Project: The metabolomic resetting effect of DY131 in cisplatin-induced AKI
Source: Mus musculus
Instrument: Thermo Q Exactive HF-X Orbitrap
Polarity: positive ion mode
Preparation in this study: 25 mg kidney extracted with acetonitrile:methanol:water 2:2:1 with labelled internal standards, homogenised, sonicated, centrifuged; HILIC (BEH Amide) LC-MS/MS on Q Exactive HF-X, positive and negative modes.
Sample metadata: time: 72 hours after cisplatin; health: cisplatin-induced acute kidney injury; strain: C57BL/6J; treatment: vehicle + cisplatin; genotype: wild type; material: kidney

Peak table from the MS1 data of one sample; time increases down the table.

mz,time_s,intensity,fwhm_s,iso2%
470.3,200,1.8e5,3,-
242.1,200,1.8e5,6,-
808.6,200,1.2e5,8,-
74.1,200,1.1e5,12,-
201.0,200,1.0e5,21,-
289.1,200,5.6e4,12,-
209.2,201,6.5e4,25,-
187.1,201,6.4e4,16,-
218.1,202,3.7e5,4,-
835.7,202,1.6e5,4,-
161.1,202,9.7e4,19,-
261.1,202,4.8e4,7,-
414.4,203,3.3e5,4,-
315.2,203,2.3e5,5,-
833.6,203,1.6e5,4,-
328.2,203,1.2e5,10,-
158.1,203,1.0e5,8,-
358.3,203,6.5e4,5,-
580.4,203,6.4e4,5,-
95.1,203,5.9e4,28,-
783.6,204,3.1e5,6,-
504.3,204,2.8e5,4,-
147.0,204,2.7e5,21,-
505.3,204,2.7e5,4,-
324.1,204,1.5e5,6,-
504.8,204,1.4e5,4,-
303.1,204,1.2e5,21,-
282.1,204,1.1e5,5,-
251.0,204,1.1e5,13,-
365.1,204,8.3e4,4,-
204.1,204,8.0e4,15,-
496.8,204,7.9e4,4,-
116.0,205,3.5e5,4,-
198.5,205,2.8e5,4,-
422.3,205,2.8e5,5,-
88.1,205,2.1e5,23,-
339.1,205,2.1e5,6,-
396.1,205,2.0e5,4,-
355.0,205,1.8e5,5,-
199.1,205,1.7e5,9,-
388.2,205,1.3e5,4,-
442.3,206,1.9e5,4,-
529.3,206,1.5e5,5,-
442.8,206,1.2e5,4,-
386.3,206,1.1e5,5,-
449.8,206,9.9e4,5,-
186.1,206,9.4e4,5,-
149.0,206,6.1e4,6,-
450.8,207,1.8e5,6,-
196.1,208,3.6e5,5,-
717.6,208,2.8e5,5,-
436.4,208,2.2e5,4,-
271.1,208,2.0e5,5,-
156.1,208,1.1e5,5,-
391.8,209,4.0e5,5,-
99.0,209,3.1e5,22,-
741.5,209,2.9e5,5,-
722.5,209,2.8e5,5,-
245.2,209,2.8e5,4,-
723.0,209,2.5e5,4,-
392.3,209,2.4e5,5,-
86.1,209,2.3e5,34,-
434.3,209,1.3e5,4,-
383.8,209,1.3e5,5,-
265.1,209,7.6e4,10,-
723.5,209,3.7e5,5,-
140.0,209,3.0e5,25,-
721.5,209,2.1e5,5,-
722.0,209,2.0e5,4,-
714.6,209,1.9e5,4,-
390.8,209,1.6e5,5,-
94.1,209,8.4e4,14,-
394.3,209,7.2e4,7,-
860.6,210,4.0e5,5,-
862.6,210,2.5e5,4,-
842.6,210,9.2e4,5,-
237.2,210,8.2e4,23,-
160.1,211,3.4e5,4,-
368.3,211,3.2e5,5,-
183.0,211,2.9e5,6,-
144.0,211,2.5e5,6,-
408.3,211,1.9e5,4,-
230.1,211,1.7e5,6,-
608.5,212,2.3e5,4,-
286.0,212,2.1e5,4,-
177.1,212,8.5e4,4,-
225.0,212,5.7e4,5,-
226.2,213,2.3e5,14,-
566.3,213,2.1e5,5,-
440.4,213,2.0e5,4,-
81.1,213,4.9e4,6,-
344.3,214,3.8e5,5,-
115.1,214,2.5e5,6,-
609.5,214,1.6e5,5,-
366.3,214,5.5e4,4,-
885.5,215,4.1e5,5,-
341.3,215,2.6e5,8,-
813.7,215,2.3e5,6,-
250.1,215,1.4e5,4,-
315.1,216,2.0e5,9,-
